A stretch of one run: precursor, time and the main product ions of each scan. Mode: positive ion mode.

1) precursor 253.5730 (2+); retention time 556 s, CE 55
296.0600 / 21
291.0536 / 27
284.0706 / 47
279.0649 / 26
273.0434 / 166
271.0644 / 54
262.0587 / 28
261.0548 / 291
259.0644 / 52
247.0394 / 27
244.0481 / 25
243.0443 / 241
242.0573 / 20
241.0537 / 153
234.0437 / 33
233.0600 / 40
229.0289 / 24
223.0435 / 25
217.0652 / 24
216.0334 / 28
215.0493 / 118
206.0488 / 41
204.0329 / 24
192.0332 / 69
180.0890 / 141
179.0858 / 999
178.0778 / 604
174.0228 / 38
159.0918 / 125
132.0809 / 60
131.0686 / 36
130.0653 / 516
56.9656 / 67

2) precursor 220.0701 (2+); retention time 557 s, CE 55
233.0595 / 37
212.0596 / 66
210.0438 / 312
201.0437 / 35
194.0490 / 119
193.0367 / 72
192.0332 / 831
183.0330 / 57
180.0890 / 149
179.0857 / 999
178.0777 / 582
163.0070 / 21
121.0650 / 29
56.9655 / 29

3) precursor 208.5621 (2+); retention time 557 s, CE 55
304.8784 / 70
235.1299 / 20
203.7005 / 43
203.6889 / 84
192.0329 / 114
190.0388 / 22
182.9943 / 24
181.0648 / 999
180.0889 / 77
179.0860 / 742
178.0778 / 496
177.5887 / 22
174.9844 / 22
172.0282 / 122
168.4616 / 22
165.0700 / 62
165.0001 / 24
154.0176 / 136
153.0699 / 288
152.0622 / 79
149.0601 / 28
117.9596 / 20
107.0494 / 124
70.0659 / 25
68.0538 / 21
56.9656 / 58

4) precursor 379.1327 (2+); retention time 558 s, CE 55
273.0433 / 55
241.0538 / 47
238.0390 / 49
235.0757 / 55
212.0595 / 299
210.0438 / 132
203.3175 / 34
195.0526 / 36
194.0490 / 455
192.0333 / 289
180.0890 / 119
179.0858 / 999
178.0778 / 688

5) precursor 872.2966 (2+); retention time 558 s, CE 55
310.0499 / 49
305.0446 / 122
288.0374 / 25
287.0340 / 219
285.0550 / 33
282.0550 / 26
280.0495 / 66
262.0388 / 227
261.0549 / 112
259.0392 / 129
257.0599 / 39
244.0283 / 65
243.0441 / 67
241.0286 / 40
234.0439 / 195
233.0599 / 86
218.0491 / 110
217.0368 / 45
216.0334 / 498
215.0493 / 329
206.0489 / 40
204.0335 / 30
200.0384 / 33
192.0332 / 28
189.0741 / 36
188.0707 / 339
180.0891 / 138
179.0857 / 999
178.0779 / 507
170.0602 / 52
159.0918 / 135
147.0635 / 32
146.0601 / 367
144.0810 / 78
132.0810 / 71
130.0653 / 42

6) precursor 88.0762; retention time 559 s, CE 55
88.0763 / 999
72.9987 / 8
70.0658 / 19
63.0196 / 5

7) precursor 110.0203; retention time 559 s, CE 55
108.1353 / 165
105.0037 / 945
100.0248 / 381
99.1289 / 162
87.0047 / 229
77.9998 / 186
75.9499 / 166
69.0707 / 177
68.9528 / 999
67.0550 / 474
66.0350 / 167
60.9747 / 160
51.9520 / 150

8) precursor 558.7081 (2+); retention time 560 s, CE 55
360.1276 / 22
256.0495 / 26
238.0388 / 56
235.0756 / 56
220.0280 / 26
213.0629 / 26
212.0595 / 269
210.0439 / 92
195.0527 / 40
194.0490 / 530
192.0333 / 229
180.0890 / 155
179.0858 / 999
178.0778 / 589

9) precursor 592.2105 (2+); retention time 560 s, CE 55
305.0453 / 28
304.8672 / 30
287.0341 / 50
284.0707 / 31
280.0504 / 25
279.0654 / 59
262.0390 / 70
261.0549 / 187
259.0394 / 41
243.0443 / 34
235.0755 / 32
234.0439 / 90
233.0597 / 48
220.0283 / 21
218.0489 / 51
217.0650 / 58
216.0334 / 171
215.0493 / 166
206.0491 / 33
192.0333 / 90
180.0890 / 124
179.0858 / 999
178.0779 / 446
174.0229 / 35
121.0651 / 270

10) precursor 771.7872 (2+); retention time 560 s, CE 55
310.0495 / 21
305.0446 / 56
287.0340 / 81
284.0707 / 41
280.0496 / 35
279.0654 / 54
262.0389 / 116
261.0547 / 187
259.0392 / 55
244.0281 / 25
243.0444 / 46
235.0755 / 22
234.0439 / 124
233.0599 / 57
218.0490 / 57
217.0649 / 54
216.0333 / 256
215.0492 / 205
206.0490 / 42
204.0332 / 21
192.0333 / 64
180.0891 / 106
179.0856 / 999
178.0778 / 474
174.0228 / 30
121.0651 / 319

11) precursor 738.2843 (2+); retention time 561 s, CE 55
360.1271 / 52
273.0435 / 40
271.0639 / 24
256.0491 / 34
253.0536 / 23
241.0537 / 39
238.0387 / 59
235.0754 / 60
220.0280 / 24
212.0594 / 239
210.0438 / 69
195.0524 / 29
194.0489 / 523
192.0332 / 194
180.0889 / 108
179.0856 / 999
178.0778 / 549

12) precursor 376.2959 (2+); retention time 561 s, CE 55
340.3213 / 175
327.3458 / 250
314.2689 / 106
302.1865 / 544
293.1860 / 170
292.2020 / 386
284.2666 / 123
283.2632 / 735
275.1754 / 337
273.0434 / 107
241.0536 / 66
219.1128 / 80
218.1289 / 242
209.1287 / 487
208.1444 / 97
180.0889 / 139
179.0860 / 299
178.0778 / 89
130.0865 / 986
126.0553 / 133
125.0713 / 134
123.1171 / 544
102.0919 / 472
95.0860 / 130
89.0797 / 65
88.0763 / 294
84.0814 / 382
81.0705 / 626
74.0608 / 83
73.0291 / 612
71.0863 / 91
70.0660 / 67
67.0550 / 83
62.0609 / 68
58.0660 / 111
57.0707 / 999

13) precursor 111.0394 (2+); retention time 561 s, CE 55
221.7149 / 331
206.9489 / 737
190.5726 / 301
186.9221 / 358
126.8982 / 387
126.5568 / 296
105.5365 / 334
104.3304 / 325
103.8764 / 353
99.8540 / 294
96.5313 / 999
77.5545 / 382
74.3318 / 310
71.3238 / 352
70.9425 / 610
69.0343 / 348
68.9529 / 413
68.5391 / 303
68.5006 / 444
68.1105 / 303
65.9065 / 328
65.8892 / 405
65.8416 / 450
61.2962 / 319
60.9158 / 351
58.9389 / 297
52.3226 / 326
50.6268 / 263

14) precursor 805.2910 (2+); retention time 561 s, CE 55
310.0499 / 26
305.0446 / 101
287.0341 / 118
285.0553 / 20
284.0712 / 22
280.0496 / 52
279.0654 / 32
273.0434 / 21
262.0388 / 145
261.0547 / 122
259.0392 / 90
257.0598 / 27
244.0283 / 26
243.0442 / 44
234.0439 / 175
233.0599 / 81
218.0490 / 82
217.0367 / 30
216.0333 / 291
215.0492 / 206
206.0490 / 36
204.0334 / 21
192.0331 / 31
188.0706 / 50
180.0890 / 144
179.0857 / 999
178.0778 / 517
159.0919 / 24
146.0601 / 67
121.0650 / 211

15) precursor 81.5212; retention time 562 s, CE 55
79.0549 / 122
79.0186 / 49
77.9624 / 20
71.0298 / 124
65.9600 / 20
56.9656 / 999
54.0347 / 82
53.0394 / 38

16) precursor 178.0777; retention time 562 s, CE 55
178.0775 / 999
176.0621 / 6
152.0620 / 7

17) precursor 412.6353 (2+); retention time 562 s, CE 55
284.0714 / 31
279.0656 / 42
261.0548 / 187
243.0443 / 24
235.0757 / 29
234.0436 / 25
233.0598 / 42
217.0650 / 80
216.0333 / 57
215.0493 / 132
206.0491 / 41
192.0333 / 126
188.0384 / 22
180.0890 / 126
179.0858 / 999
178.0779 / 526
174.0228 / 64
130.0654 / 143
121.0652 / 58

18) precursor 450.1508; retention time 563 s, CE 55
180.0891 / 35
179.0857 / 999
178.0778 / 412
116.0709 / 87
114.0553 / 24
86.0970 / 44
70.0659 / 340

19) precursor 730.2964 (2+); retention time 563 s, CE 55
316.1393 / 28
299.1131 / 43
298.1290 / 32
197.0661 / 27
196.0820 / 56
180.0891 / 138
179.0858 / 999
179.0560 / 40
178.0780 / 604

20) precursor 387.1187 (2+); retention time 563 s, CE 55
568.2373 / 22
528.0726 / 21
418.3715 / 21
341.3612 / 30
341.0626 / 29
340.3582 / 116
315.3445 / 28
314.3414 / 72
304.8702 / 86
210.0212 / 67
209.0246 / 21
208.0056 / 26
202.6053 / 113
202.5939 / 45
191.0859 / 93
181.0922 / 27
180.9948 / 25
180.0887 / 137
179.0858 / 999
178.0779 / 487
175.0156 / 33
165.0701 / 69
149.1072 / 29
130.0653 / 39
107.0498 / 24
102.0917 / 67
95.0861 / 32
93.0704 / 26
88.0762 / 152
85.1019 / 22
84.0815 / 24
81.0704 / 27
73.0292 / 194
71.0861 / 26
70.0659 / 66
57.0707 / 51

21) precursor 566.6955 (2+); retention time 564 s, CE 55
358.0888 / 55
341.0625 / 48
256.1000 / 27
239.0153 / 43
236.0007 / 62
210.0213 / 126
208.0058 / 25
194.9743 / 36
180.0891 / 140
179.0858 / 999
178.0779 / 641
165.0701 / 69
121.0652 / 41
107.0497 / 25

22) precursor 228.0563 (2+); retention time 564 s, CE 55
304.8654 / 45
210.0216 / 29
196.9899 / 70
194.9740 / 49
180.9949 / 69
180.0891 / 152
179.0859 / 999
178.9790 / 46
178.0779 / 596
166.9794 / 24
165.0702 / 85
164.9999 / 104
162.9843 / 42
150.9843 / 58
130.0656 / 20
121.0652 / 75
108.0575 / 50
108.0530 / 20
107.0496 / 274
95.0497 / 46
90.9483 / 23
86.0971 / 29
70.0659 / 172

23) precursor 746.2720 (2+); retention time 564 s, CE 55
359.0929 / 21
358.0891 / 97
341.0623 / 48
269.0259 / 24
268.9897 / 24
239.0157 / 39
236.0007 / 92
210.0213 / 138
208.0059 / 30
194.9741 / 44
180.0891 / 144
179.0858 / 999
178.9795 / 20
178.0779 / 674
165.0701 / 74
164.9999 / 22
121.0652 / 34

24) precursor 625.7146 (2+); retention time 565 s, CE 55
310.0503 / 21
305.0447 / 60
287.0341 / 103
285.0545 / 21
284.0706 / 27
280.0497 / 42
279.0659 / 23
262.0388 / 134
261.0548 / 109
259.0391 / 77
244.0290 / 34
243.0440 / 34
234.0440 / 143
233.0599 / 80
218.0490 / 65
217.0650 / 25
216.0334 / 278
215.0493 / 196
206.0493 / 21
192.0333 / 33
188.0709 / 39
180.0890 / 106
179.0858 / 999
178.0779 / 541
159.0920 / 22
146.0602 / 66
130.0653 / 24
121.0651 / 140

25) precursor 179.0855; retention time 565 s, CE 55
179.0858 / 999
177.0704 / 32

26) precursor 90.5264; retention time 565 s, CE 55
71.8764 / 43
69.0392 / 38
65.0394 / 999
52.9486 / 43

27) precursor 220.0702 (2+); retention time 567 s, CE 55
233.0598 / 38
212.0594 / 57
211.0474 / 24
210.0439 / 291
208.0279 / 22
203.1196 / 31
201.0435 / 38
194.0490 / 116
193.0369 / 61
192.0333 / 832
183.0331 / 60
181.0175 / 25
180.0891 / 144
179.0858 / 999
178.0778 / 601
163.0068 / 21
121.0649 / 28
56.9656 / 29

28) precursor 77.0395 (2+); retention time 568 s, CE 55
105.0453 / 127
95.0497 / 736
77.0393 / 535
53.0394 / 156
52.0272 / 26
51.0238 / 999
50.0160 / 220

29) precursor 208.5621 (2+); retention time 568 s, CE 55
401.7715 / 48
350.1456 / 52
324.7932 / 45
304.8789 / 171
304.8584 / 75
203.3934 / 56
203.3739 / 194
196.9901 / 55
192.0336 / 259
191.0859 / 61
184.9905 / 61
181.3510 / 48
181.0649 / 999
180.9949 / 81
180.0893 / 240
179.0862 / 863
178.0780 / 732
177.0700 / 54
173.5390 / 46
165.0697 / 64
165.0000 / 78
153.0701 / 401
150.6842 / 55
140.0201 / 47
112.9800 / 51
107.0496 / 280
93.6669 / 47
93.1974 / 57
84.5568 / 52
80.6544 / 60
71.7833 / 54
71.6316 / 48
68.9653 / 47
66.2924 / 47
66.2496 / 53
63.7677 / 48

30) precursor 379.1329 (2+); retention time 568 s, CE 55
304.8800 / 26
273.0440 / 23
256.0505 / 22
238.0386 / 58
235.0762 / 25
220.0282 / 34
213.0632 / 22
212.0595 / 280
210.0438 / 130
202.6824 / 36
195.0526 / 32
194.0490 / 491
193.0376 / 24
192.0333 / 305
181.0177 / 20
180.0889 / 122
179.0858 / 999
178.0778 / 733

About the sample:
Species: Bacteroides thetaiotaomicron
Instrument: Thermo Q-Exactive HF
Study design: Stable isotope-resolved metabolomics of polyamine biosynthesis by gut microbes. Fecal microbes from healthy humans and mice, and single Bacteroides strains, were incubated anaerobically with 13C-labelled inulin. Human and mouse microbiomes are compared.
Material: microbial cells
Time: 24 h
Method: Fmoc-derivatization-LC-HRMS
Strain: ATCC 29148
Treatment: 13C-labelled inulin tracer
Dataset: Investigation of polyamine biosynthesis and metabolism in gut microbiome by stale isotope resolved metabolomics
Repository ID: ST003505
